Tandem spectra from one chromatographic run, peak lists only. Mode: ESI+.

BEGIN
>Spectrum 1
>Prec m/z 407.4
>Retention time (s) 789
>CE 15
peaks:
[407.2, 398], [389.0, 416], [369.3, 409], [368.3, 999]
[367.2, 309], [269.1, 309], [192.0, 395], [177.1, 313]
[171.0, 334], [144.0, 451]
END

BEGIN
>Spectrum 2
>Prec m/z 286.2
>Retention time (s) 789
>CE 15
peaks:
[286.2, 999], [286.2, 619], [271.1, 242], [242.2, 395]
[238.5, 310], [212.0, 246], [193.1, 238], [187.1, 280]
[143.1, 331], [132.1, 242]
END

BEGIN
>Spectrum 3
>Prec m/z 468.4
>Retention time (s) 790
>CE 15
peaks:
[451.4, 999], [429.1, 166], [427.3, 174], [395.5, 253]
[363.3, 198], [245.3, 164], [230.1, 159], [205.1, 302]
[193.1, 268], [89.1, 500]
END

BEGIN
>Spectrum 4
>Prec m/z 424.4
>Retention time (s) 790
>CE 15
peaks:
[407.4, 999], [321.9, 121], [307.3, 121], [204.2, 115]
[181.1, 195], [177.1, 123], [167.0, 190], [133.1, 299]
[125.0, 124], [89.1, 145]
END

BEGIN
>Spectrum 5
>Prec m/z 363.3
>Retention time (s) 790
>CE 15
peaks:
[337.0, 351], [329.7, 359], [195.1, 365], [189.0, 419]
[142.1, 448], [135.2, 426], [133.1, 802], [122.8, 351]
[105.6, 572], [89.1, 999]
END

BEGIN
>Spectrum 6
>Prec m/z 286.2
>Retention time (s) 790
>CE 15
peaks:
[286.2, 999], [253.0, 999], [242.2, 827], [218.8, 374]
[217.2, 351], [208.9, 356], [176.9, 506], [164.0, 424]
[151.5, 374], [136.1, 652]
END

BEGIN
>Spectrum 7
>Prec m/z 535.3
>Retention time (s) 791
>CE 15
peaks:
[298.1, 106], [297.1, 255], [257.0, 108], [256.1, 211]
[255.1, 999], [254.0, 135], [253.0, 616], [195.0, 150]
[180.0, 195], [179.0, 956]
END

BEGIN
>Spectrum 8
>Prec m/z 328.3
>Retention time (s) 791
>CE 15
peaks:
[288.2, 104], [287.2, 144], [286.2, 999], [242.2, 123]
[225.2, 83], [176.9, 90], [158.9, 81], [117.1, 108]
[75.0, 176], [57.6, 76]
END

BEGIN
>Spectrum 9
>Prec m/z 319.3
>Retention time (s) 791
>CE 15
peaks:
[288.2, 200], [287.2, 475], [286.2, 999], [281.1, 199]
[265.0, 169], [249.0, 153], [242.3, 146], [242.2, 148]
[193.4, 153], [128.1, 239]
END

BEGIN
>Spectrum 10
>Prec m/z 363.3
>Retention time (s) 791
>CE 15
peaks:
[311.2, 999], [291.8, 577], [279.2, 479], [236.9, 544]
[223.0, 658], [179.1, 577], [130.6, 495], [119.1, 463]
[109.1, 885], [94.1, 528]
END

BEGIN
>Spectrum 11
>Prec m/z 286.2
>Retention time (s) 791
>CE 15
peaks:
[286.2, 999], [276.4, 165], [258.3, 248], [254.4, 183]
[202.1, 179], [185.1, 165], [176.9, 217], [152.1, 220]
[115.1, 238], [88.1, 320]
END

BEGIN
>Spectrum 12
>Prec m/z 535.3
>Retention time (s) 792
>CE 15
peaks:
[415.2, 111], [298.1, 107], [297.1, 371], [257.1, 180]
[256.1, 324], [255.1, 999], [254.0, 169], [253.0, 666]
[180.0, 128], [179.0, 783]
END

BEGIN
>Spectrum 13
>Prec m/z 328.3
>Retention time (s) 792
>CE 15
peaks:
[287.2, 201], [286.2, 999], [283.9, 130], [269.0, 171]
[242.3, 158], [242.2, 428], [242.2, 129], [175.1, 242]
[169.7, 171], [75.0, 709]
END

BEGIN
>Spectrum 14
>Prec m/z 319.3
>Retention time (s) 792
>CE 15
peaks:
[304.2, 123], [287.2, 185], [286.2, 999], [281.1, 238]
[273.2, 145], [266.0, 118], [222.7, 171], [212.1, 230]
[173.1, 126], [76.0, 138]
END

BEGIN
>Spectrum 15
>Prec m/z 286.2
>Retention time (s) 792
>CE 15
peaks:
[272.0, 534], [259.1, 513], [178.9, 534], [147.0, 628]
[138.3, 999], [121.3, 513], [119.0, 617], [106.2, 638]
[66.6, 628], [52.0, 607]
END

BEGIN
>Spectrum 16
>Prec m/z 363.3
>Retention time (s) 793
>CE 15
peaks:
[330.3, 779], [297.8, 525], [290.2, 618], [237.1, 551]
[197.1, 601], [183.2, 999], [143.1, 559], [115.6, 669]
[89.1, 567], [57.9, 601]
END

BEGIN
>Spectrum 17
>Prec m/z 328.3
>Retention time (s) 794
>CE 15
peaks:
[287.3, 503], [286.2, 813], [246.9, 399], [242.3, 364]
[184.0, 413], [168.0, 409], [155.1, 343], [119.1, 362]
[75.0, 999], [71.1, 376]
END

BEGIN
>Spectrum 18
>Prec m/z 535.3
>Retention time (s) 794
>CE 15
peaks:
[298.1, 79], [297.1, 348], [257.1, 157], [256.1, 196]
[255.1, 999], [254.0, 211], [253.0, 599], [195.0, 140]
[180.0, 168], [179.0, 708]
END

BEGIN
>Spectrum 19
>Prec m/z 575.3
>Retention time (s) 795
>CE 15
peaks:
[575.4, 49], [575.3, 999], [575.2, 113], [545.4, 28]
[451.1, 28], [447.3, 35], [362.2, 33], [299.1, 29]
[227.1, 37], [177.1, 42]
END

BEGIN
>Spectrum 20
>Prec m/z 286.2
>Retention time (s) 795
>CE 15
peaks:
[286.2, 999], [253.0, 480], [242.2, 188], [241.3, 228]
[217.2, 264], [184.0, 264], [178.1, 222], [174.1, 211]
[111.1, 163], [109.1, 163]
END

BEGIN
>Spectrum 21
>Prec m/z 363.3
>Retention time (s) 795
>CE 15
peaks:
[363.3, 458], [335.2, 686], [328.3, 427], [306.3, 473]
[265.2, 427], [193.1, 694], [179.1, 450], [159.1, 907]
[157.1, 999], [89.1, 501]
END

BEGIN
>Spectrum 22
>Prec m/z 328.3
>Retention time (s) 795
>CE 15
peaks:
[287.2, 184], [286.2, 999], [257.2, 95], [249.1, 99]
[242.2, 306], [226.2, 115], [207.0, 154], [146.1, 92]
[118.0, 90], [75.0, 596]
END

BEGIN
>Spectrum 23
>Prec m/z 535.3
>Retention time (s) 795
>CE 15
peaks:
[298.1, 59], [297.1, 232], [257.1, 64], [256.1, 233]
[255.1, 999], [254.0, 161], [253.0, 556], [195.0, 160]
[180.0, 113], [179.0, 651]
END

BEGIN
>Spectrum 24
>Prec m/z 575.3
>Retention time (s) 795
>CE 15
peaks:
[575.4, 26], [575.3, 999], [575.1, 115], [544.9, 25]
[447.4, 26], [444.9, 26], [417.9, 28], [311.0, 30]
[180.1, 23], [165.0, 33]
END

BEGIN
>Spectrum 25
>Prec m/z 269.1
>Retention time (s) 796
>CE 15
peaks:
[269.1, 999], [242.1, 131], [241.1, 742], [240.1, 107]
[226.1, 127], [225.1, 287], [213.1, 579], [212.0, 96]
[197.1, 254], [184.0, 387]
END

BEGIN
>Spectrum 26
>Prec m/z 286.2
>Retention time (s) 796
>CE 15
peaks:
[286.2, 999], [270.4, 201], [263.1, 178], [253.0, 225]
[243.2, 210], [242.2, 492], [230.1, 187], [167.0, 235]
[152.1, 207], [127.9, 235]
END

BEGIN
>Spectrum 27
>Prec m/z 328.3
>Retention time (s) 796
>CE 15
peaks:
[288.2, 228], [288.2, 180], [287.2, 155], [287.2, 169]
[286.2, 999], [252.4, 123], [209.0, 145], [165.3, 153]
[155.1, 120], [75.0, 135]
END

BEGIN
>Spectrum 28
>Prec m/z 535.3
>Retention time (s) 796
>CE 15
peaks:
[297.1, 340], [256.1, 208], [255.1, 999], [254.0, 97]
[253.0, 646], [195.0, 78], [193.0, 116], [181.0, 99]
[180.0, 134], [179.0, 924]
END

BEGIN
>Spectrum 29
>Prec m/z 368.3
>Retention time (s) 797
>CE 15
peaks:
[368.3, 853], [368.3, 883], [355.1, 414], [327.0, 261]
[281.1, 464], [268.3, 373], [267.0, 999], [251.0, 292]
[133.1, 327], [93.9, 265]
END

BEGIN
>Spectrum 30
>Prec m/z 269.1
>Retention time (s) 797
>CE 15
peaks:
[269.1, 999], [242.1, 147], [241.1, 901], [240.1, 101]
[239.1, 109], [226.1, 143], [225.1, 284], [213.1, 647]
[197.1, 263], [184.0, 391]
END

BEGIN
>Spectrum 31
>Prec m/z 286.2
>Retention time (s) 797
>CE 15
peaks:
[286.2, 999], [286.2, 312], [243.1, 277], [242.3, 322]
[241.1, 269], [233.1, 230], [191.1, 316], [182.1, 363]
[121.1, 246], [81.1, 246]
END

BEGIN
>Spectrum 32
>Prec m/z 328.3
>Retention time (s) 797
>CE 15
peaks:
[287.2, 128], [286.2, 999], [267.1, 135], [257.0, 107]
[242.3, 139], [193.0, 161], [173.1, 130], [118.1, 90]
[77.0, 89], [75.0, 272]
END

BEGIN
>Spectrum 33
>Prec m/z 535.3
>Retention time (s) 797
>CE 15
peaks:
[298.1, 96], [297.1, 337], [257.1, 263], [256.1, 279]
[255.1, 999], [254.0, 173], [253.0, 630], [195.0, 92]
[180.0, 171], [179.0, 887]
END

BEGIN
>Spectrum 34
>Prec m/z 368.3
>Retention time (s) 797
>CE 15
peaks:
[368.3, 999], [328.0, 142], [327.1, 166], [267.0, 133]
[267.0, 203], [266.0, 165], [265.0, 107], [167.0, 118]
[141.1, 159], [93.1, 130]
END

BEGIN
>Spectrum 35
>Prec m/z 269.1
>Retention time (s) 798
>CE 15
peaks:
[269.1, 999], [242.1, 142], [241.1, 774], [240.1, 133]
[239.1, 97], [226.1, 166], [225.1, 329], [213.1, 640]
[197.1, 266], [184.0, 386]
END

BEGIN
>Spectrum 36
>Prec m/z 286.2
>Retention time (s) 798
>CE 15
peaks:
[286.2, 999], [282.5, 159], [254.0, 159], [232.5, 164]
[198.1, 178], [177.1, 226], [157.1, 233], [129.8, 496]
[111.1, 279], [88.3, 149]
END

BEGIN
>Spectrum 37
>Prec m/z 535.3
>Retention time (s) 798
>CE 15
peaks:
[297.1, 334], [257.0, 127], [256.1, 251], [255.1, 976]
[254.0, 165], [253.0, 776], [195.0, 120], [181.0, 157]
[180.0, 154], [179.0, 999]
END

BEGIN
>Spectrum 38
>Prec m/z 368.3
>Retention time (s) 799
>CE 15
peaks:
[368.5, 282], [368.3, 999], [355.1, 166], [327.0, 177]
[315.0, 199], [281.1, 141], [268.0, 236], [267.0, 364]
[249.0, 160], [171.1, 113]
END

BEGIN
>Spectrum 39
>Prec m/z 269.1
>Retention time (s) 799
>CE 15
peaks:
[269.1, 999], [242.1, 151], [241.1, 657], [240.1, 93]
[226.1, 128], [225.1, 278], [213.1, 600], [197.1, 226]
[184.0, 308], [165.1, 91]
END

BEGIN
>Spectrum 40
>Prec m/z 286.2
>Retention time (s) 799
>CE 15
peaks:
[286.2, 999], [253.1, 260], [224.9, 213], [209.1, 244]
[204.0, 225], [185.1, 310], [150.1, 213], [123.1, 310]
[120.0, 247], [68.1, 266]
END

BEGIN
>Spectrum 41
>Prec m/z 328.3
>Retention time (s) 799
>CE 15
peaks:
[288.2, 187], [287.2, 105], [286.2, 999], [242.2, 133]
[205.1, 85], [181.1, 85], [179.0, 82], [95.1, 85]
[81.1, 83], [75.0, 631]
END

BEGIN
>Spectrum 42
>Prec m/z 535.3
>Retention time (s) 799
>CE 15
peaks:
[298.1, 112], [297.1, 289], [257.1, 108], [256.1, 193]
[255.1, 999], [254.0, 183], [253.0, 778], [195.0, 195]
[180.0, 161], [179.0, 965]
END

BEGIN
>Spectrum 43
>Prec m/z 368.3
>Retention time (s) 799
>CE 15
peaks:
[368.5, 500], [368.3, 653], [368.3, 697], [268.3, 177]
[268.0, 235], [267.0, 999], [251.0, 204], [207.1, 216]
[155.1, 201], [111.1, 280]
END

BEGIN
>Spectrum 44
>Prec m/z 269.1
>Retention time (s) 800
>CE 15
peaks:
[269.1, 999], [242.1, 133], [241.1, 837], [240.1, 124]
[226.1, 165], [225.1, 319], [213.1, 614], [197.1, 243]
[184.0, 408], [165.1, 112]
END

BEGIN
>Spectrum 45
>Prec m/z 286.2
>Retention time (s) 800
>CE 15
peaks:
[286.2, 999], [256.0, 356], [242.2, 440], [213.1, 189]
[197.0, 233], [178.1, 195], [171.1, 177], [119.1, 233]
[106.0, 197], [56.2, 190]
END

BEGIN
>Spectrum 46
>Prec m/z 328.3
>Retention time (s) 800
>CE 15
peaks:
[288.2, 124], [287.2, 151], [286.2, 984], [255.0, 103]
[242.3, 173], [217.9, 106], [176.9, 96], [117.1, 226]
[76.0, 196], [75.0, 999]
END

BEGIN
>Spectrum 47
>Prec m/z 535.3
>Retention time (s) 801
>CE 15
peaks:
[297.1, 288], [257.0, 158], [256.1, 215], [255.1, 999]
[254.0, 130], [253.0, 569], [195.0, 68], [193.0, 91]
[180.0, 202], [179.0, 858]
END

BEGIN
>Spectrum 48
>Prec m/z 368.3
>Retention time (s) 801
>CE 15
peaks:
[368.5, 208], [368.4, 250], [368.4, 215], [368.3, 999]
[329.0, 219], [301.2, 242], [267.0, 198], [249.0, 233]
[128.4, 201], [71.7, 555]
END

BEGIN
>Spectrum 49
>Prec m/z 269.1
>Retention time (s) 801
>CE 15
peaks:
[269.1, 999], [242.1, 143], [241.1, 713], [240.1, 100]
[239.1, 133], [226.1, 110], [225.1, 252], [213.1, 649]
[197.1, 227], [184.0, 350]
END

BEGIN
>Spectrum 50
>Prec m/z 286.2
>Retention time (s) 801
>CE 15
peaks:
[286.2, 999], [286.2, 376], [242.3, 271], [218.2, 324]
[187.2, 372], [185.9, 305], [136.1, 272], [106.1, 275]
[95.1, 223], [88.7, 220]
END

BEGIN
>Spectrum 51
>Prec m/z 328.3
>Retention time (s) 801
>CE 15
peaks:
[288.2, 93], [287.2, 128], [286.2, 999], [262.6, 137]
[242.2, 115], [242.1, 100], [142.1, 103], [132.1, 154]
[128.9, 124], [75.0, 329]
END

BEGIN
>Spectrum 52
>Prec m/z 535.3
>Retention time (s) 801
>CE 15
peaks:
[297.1, 331], [257.1, 124], [256.1, 216], [255.1, 999]
[253.0, 724], [195.0, 114], [193.0, 87], [181.0, 87]
[180.0, 214], [179.0, 879]
END

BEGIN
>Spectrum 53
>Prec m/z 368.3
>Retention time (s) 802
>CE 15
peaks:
[368.5, 446], [368.3, 999], [334.3, 284], [286.2, 228]
[267.0, 290], [241.2, 233], [229.1, 267], [175.2, 440]
[106.1, 243], [101.0, 352]
END

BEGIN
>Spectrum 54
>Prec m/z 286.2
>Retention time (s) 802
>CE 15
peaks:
[286.2, 999], [249.1, 182], [243.2, 187], [242.3, 175]
[242.3, 283], [225.4, 207], [175.9, 175], [135.0, 220]
[132.1, 200], [59.5, 262]
END

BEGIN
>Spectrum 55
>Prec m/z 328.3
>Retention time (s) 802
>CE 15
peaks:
[298.6, 114], [288.2, 137], [287.2, 248], [286.2, 999]
[170.1, 93], [117.1, 148], [104.2, 146], [76.0, 101]
[75.0, 600], [67.9, 214]
END

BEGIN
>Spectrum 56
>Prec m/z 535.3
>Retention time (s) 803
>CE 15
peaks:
[297.1, 255], [257.1, 116], [256.1, 237], [255.1, 999]
[254.0, 185], [253.0, 688], [195.0, 125], [181.0, 102]
[180.0, 204], [179.0, 929]
END

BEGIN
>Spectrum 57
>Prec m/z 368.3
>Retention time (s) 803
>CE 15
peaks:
[368.5, 444], [368.3, 999], [327.0, 223], [309.3, 305]
[279.2, 238], [267.0, 551], [223.0, 215], [180.0, 257]
[169.1, 201], [97.1, 347]
END

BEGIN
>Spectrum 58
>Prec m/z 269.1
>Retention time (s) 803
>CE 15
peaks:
[269.1, 999], [242.1, 134], [241.1, 722], [240.1, 124]
[239.1, 125], [226.1, 157], [225.1, 229], [213.1, 614]
[197.1, 189], [184.0, 328]
END

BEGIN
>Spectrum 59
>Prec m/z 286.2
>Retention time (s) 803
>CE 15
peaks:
[286.2, 999], [253.1, 176], [244.3, 163], [241.6, 163]
[238.9, 191], [215.1, 284], [174.9, 154], [137.0, 160]
[119.0, 244], [95.1, 200]
END

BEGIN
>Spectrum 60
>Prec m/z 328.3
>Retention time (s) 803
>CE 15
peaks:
[288.2, 122], [287.2, 241], [286.2, 999], [277.9, 75]
[242.3, 377], [202.1, 121], [159.9, 117], [141.1, 115]
[75.2, 127], [75.0, 502]
END

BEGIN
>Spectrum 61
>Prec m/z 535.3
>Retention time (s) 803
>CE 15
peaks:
[298.1, 119], [297.1, 307], [257.0, 113], [256.1, 263]
[255.1, 999], [254.0, 120], [253.0, 604], [195.0, 159]
[180.0, 132], [179.0, 854]
END

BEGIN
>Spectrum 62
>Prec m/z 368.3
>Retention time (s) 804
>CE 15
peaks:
[368.5, 214], [368.3, 494], [366.4, 146], [327.0, 138]
[311.8, 136], [267.0, 999], [216.9, 212], [131.1, 159]
[111.1, 177], [109.1, 189]
END

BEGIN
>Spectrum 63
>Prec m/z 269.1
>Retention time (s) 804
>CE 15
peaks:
[269.1, 999], [242.1, 245], [241.1, 802], [239.1, 131]
[226.1, 170], [225.1, 396], [214.1, 120], [213.1, 845]
[197.1, 352], [184.0, 361]
END

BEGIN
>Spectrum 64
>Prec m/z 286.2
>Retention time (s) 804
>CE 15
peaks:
[286.2, 892], [286.2, 360], [269.0, 257], [258.1, 390]
[242.3, 999], [206.9, 261], [203.2, 430], [201.1, 239]
[95.1, 224], [87.4, 335]
END

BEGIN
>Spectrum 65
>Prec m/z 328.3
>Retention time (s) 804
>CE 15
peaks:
[326.2, 136], [288.0, 120], [287.2, 340], [286.2, 999]
[243.3, 174], [242.3, 382], [209.5, 122], [117.1, 168]
[93.1, 144], [75.0, 680]
END

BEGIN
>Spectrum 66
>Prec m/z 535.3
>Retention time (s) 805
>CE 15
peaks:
[298.1, 93], [297.1, 230], [256.1, 167], [255.1, 999]
[254.0, 148], [253.0, 575], [195.0, 102], [181.0, 92]
[180.0, 188], [179.0, 796]
END

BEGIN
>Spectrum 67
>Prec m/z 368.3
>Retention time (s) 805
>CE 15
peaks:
[368.3, 999], [355.1, 153], [352.3, 120], [327.0, 259]
[300.3, 148], [267.0, 219], [267.0, 254], [252.0, 147]
[240.1, 242], [95.1, 135]
END

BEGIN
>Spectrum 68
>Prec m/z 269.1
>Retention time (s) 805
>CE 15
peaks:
[269.1, 999], [253.1, 99], [242.1, 145], [241.1, 729]
[240.1, 144], [239.1, 96], [225.1, 256], [213.1, 501]
[197.1, 250], [184.0, 426]
END

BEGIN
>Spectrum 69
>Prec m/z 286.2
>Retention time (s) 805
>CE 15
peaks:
[286.2, 983], [242.2, 644], [241.1, 540], [199.1, 733]
[176.1, 709], [174.9, 524], [123.1, 942], [123.1, 660]
[122.1, 556], [75.0, 999]
END

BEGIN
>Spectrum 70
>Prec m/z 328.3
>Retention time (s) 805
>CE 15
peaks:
[289.0, 62], [288.2, 162], [287.2, 203], [286.2, 999]
[242.2, 250], [162.0, 74], [141.0, 60], [139.0, 71]
[117.1, 94], [75.0, 526]
END

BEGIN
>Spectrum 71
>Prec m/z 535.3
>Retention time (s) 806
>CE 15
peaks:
[297.1, 315], [257.0, 130], [256.1, 215], [255.1, 901]
[253.0, 832], [195.0, 105], [193.0, 130], [181.0, 137]
[180.0, 234], [179.0, 999]
END

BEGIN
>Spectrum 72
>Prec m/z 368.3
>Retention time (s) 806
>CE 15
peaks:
[368.3, 151], [368.3, 999], [355.1, 143], [267.0, 308]
[265.0, 244], [253.0, 154], [251.0, 300], [133.0, 176]
[130.4, 151], [119.0, 158]
END

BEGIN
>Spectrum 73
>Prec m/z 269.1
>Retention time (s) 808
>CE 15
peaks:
[269.1, 999], [242.1, 158], [241.1, 902], [239.1, 142]
[226.1, 225], [225.1, 414], [213.1, 712], [212.0, 154]
[197.1, 379], [184.0, 525]
END

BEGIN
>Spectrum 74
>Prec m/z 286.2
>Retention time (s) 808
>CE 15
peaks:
[286.2, 999], [284.3, 408], [274.4, 528], [268.5, 402]
[198.7, 446], [184.0, 609], [176.9, 440], [163.2, 421]
[160.4, 446], [124.1, 748]
END

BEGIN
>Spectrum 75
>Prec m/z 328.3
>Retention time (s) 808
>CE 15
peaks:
[287.2, 382], [286.2, 999], [242.2, 203], [214.1, 144]
[194.9, 135], [193.0, 219], [176.9, 164], [96.0, 159]
[76.0, 183], [75.0, 630]
END

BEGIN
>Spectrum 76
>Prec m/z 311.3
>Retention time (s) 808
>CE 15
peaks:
[311.3, 999], [296.4, 81], [296.3, 277], [270.3, 97]
[265.0, 83], [245.9, 90], [241.2, 173], [193.0, 159]
[169.1, 92], [64.5, 107]
END

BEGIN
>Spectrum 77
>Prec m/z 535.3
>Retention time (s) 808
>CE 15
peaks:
[415.2, 119], [297.1, 303], [256.1, 215], [255.1, 999]
[254.0, 174], [253.0, 559], [195.0, 125], [181.0, 86]
[180.0, 220], [179.0, 786]
END

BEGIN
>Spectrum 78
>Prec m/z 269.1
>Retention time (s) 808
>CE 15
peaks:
[269.1, 999], [242.1, 161], [241.1, 839], [240.1, 120]
[239.1, 119], [226.1, 155], [225.1, 352], [213.1, 720]
[197.1, 393], [184.0, 420]
END

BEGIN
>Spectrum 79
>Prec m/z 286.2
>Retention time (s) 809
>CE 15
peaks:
[286.2, 999], [253.0, 217], [249.0, 205], [244.2, 214]
[242.3, 493], [242.2, 326], [226.1, 372], [176.9, 254]
[160.1, 238], [75.0, 283]
END

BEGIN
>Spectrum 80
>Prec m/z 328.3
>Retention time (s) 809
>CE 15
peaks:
[328.1, 101], [287.2, 152], [286.2, 999], [269.2, 110]
[201.1, 103], [193.0, 119], [159.4, 94], [133.1, 77]
[117.1, 137], [75.0, 156]
END

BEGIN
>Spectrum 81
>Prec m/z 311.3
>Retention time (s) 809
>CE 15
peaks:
[311.3, 117], [311.3, 999], [296.1, 126], [294.2, 117]
[211.0, 161], [194.0, 264], [193.0, 154], [184.1, 166]
[141.1, 159], [103.1, 140]
END

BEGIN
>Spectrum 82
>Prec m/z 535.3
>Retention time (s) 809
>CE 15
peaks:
[298.1, 130], [297.1, 265], [281.1, 95], [256.1, 224]
[255.1, 999], [254.0, 173], [253.0, 541], [181.0, 99]
[180.0, 111], [179.0, 687]
END

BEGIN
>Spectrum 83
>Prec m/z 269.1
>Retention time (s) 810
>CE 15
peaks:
[269.1, 999], [253.1, 125], [242.1, 188], [241.1, 693]
[240.1, 133], [226.1, 197], [225.1, 339], [213.1, 609]
[197.1, 258], [184.0, 476]
END

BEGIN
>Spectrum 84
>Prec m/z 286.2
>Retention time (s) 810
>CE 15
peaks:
[286.2, 224], [242.3, 99], [241.3, 115], [227.2, 82]
[217.8, 69], [204.2, 71], [84.8, 97], [76.9, 145]
[74.6, 999], [52.8, 80]
END

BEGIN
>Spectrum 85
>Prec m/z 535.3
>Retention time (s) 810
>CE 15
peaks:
[298.1, 117], [297.1, 269], [271.0, 94], [257.0, 95]
[256.1, 285], [255.1, 999], [254.0, 220], [253.0, 813]
[180.0, 200], [179.0, 946]
END

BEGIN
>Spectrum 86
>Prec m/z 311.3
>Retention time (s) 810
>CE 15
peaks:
[311.3, 365], [311.3, 999], [281.1, 93], [265.0, 116]
[213.1, 173], [193.1, 92], [193.0, 202], [188.1, 118]
[156.1, 131], [115.1, 89]
END

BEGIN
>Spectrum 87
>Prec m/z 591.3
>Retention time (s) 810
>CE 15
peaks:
[591.6, 100], [591.4, 121], [591.3, 343], [576.2, 259]
[575.1, 999], [514.4, 71], [336.9, 89], [299.1, 78]
[223.0, 76], [215.0, 84]
END

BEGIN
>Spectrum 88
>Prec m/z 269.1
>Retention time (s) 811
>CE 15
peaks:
[269.1, 999], [242.1, 161], [241.1, 650], [226.1, 92]
[225.1, 261], [213.1, 826], [212.0, 119], [197.1, 279]
[185.1, 88], [184.0, 386]
END

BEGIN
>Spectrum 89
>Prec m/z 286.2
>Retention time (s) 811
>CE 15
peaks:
[286.2, 999], [253.0, 407], [184.0, 375], [173.1, 375]
[165.1, 331], [148.1, 458], [130.1, 465], [98.0, 623]
[75.0, 388], [64.2, 522]
END

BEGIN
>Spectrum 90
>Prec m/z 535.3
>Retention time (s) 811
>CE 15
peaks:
[297.1, 287], [257.1, 105], [256.1, 246], [255.1, 999]
[254.0, 190], [253.0, 664], [195.0, 117], [181.0, 124]
[180.0, 178], [179.0, 873]
END

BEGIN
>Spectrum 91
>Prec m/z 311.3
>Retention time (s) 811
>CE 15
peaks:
[311.3, 999], [281.1, 125], [270.3, 83], [249.0, 141]
[193.0, 355], [175.1, 201], [171.1, 93], [161.0, 128]
[156.1, 110], [144.1, 108]
END

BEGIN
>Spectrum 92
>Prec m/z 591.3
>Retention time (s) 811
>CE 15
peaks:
[591.6, 112], [591.5, 111], [591.4, 107], [591.4, 95]
[591.3, 745], [576.1, 240], [575.1, 999], [575.1, 329]
[481.3, 85], [184.0, 77]
END

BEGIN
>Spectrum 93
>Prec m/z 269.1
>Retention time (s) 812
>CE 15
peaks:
[269.1, 999], [253.1, 114], [242.1, 135], [241.1, 830]
[240.1, 113], [226.1, 95], [225.1, 283], [213.1, 757]
[197.1, 275], [184.0, 444]
END

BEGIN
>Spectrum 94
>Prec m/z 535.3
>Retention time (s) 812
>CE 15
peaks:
[298.1, 88], [297.1, 226], [256.1, 182], [255.1, 999]
[254.0, 260], [253.0, 592], [195.0, 108], [193.0, 74]
[180.0, 150], [179.0, 758]
END

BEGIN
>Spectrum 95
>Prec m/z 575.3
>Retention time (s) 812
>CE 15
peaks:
[575.3, 999], [575.2, 61], [575.1, 35], [396.0, 23]
[221.1, 26], [187.1, 30], [187.1, 25], [153.9, 42]
[121.5, 32], [67.1, 23]
END

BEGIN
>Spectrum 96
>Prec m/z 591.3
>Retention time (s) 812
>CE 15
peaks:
[591.4, 200], [591.3, 747], [576.2, 226], [576.1, 253]
[575.1, 999], [481.1, 163], [367.2, 134], [310.3, 143]
[309.3, 132], [267.0, 143]
END

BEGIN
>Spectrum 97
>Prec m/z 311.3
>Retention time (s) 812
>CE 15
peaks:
[311.3, 423], [311.3, 402], [311.3, 999], [295.3, 390]
[256.9, 332], [212.0, 354], [194.0, 422], [129.1, 397]
[121.1, 338], [115.1, 391]
END

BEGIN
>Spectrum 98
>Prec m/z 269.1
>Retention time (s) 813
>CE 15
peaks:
[269.1, 999], [242.1, 156], [241.1, 790], [226.1, 154]
[225.1, 276], [213.1, 692], [212.0, 147], [197.1, 293]
[185.1, 117], [184.0, 420]
END

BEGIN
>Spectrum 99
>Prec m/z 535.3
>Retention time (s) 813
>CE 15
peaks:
[298.1, 127], [297.1, 173], [256.1, 313], [255.1, 999]
[254.0, 137], [253.0, 574], [195.0, 83], [181.0, 139]
[180.0, 194], [179.0, 766]
END

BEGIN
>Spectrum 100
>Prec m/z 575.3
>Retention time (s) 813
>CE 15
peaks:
[575.3, 22], [575.3, 999], [575.2, 125], [494.5, 25]
[244.2, 32], [217.2, 23], [193.0, 28], [189.1, 22]
[153.1, 25], [101.1, 22]
END

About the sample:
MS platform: Waters SYNAPT G2-S
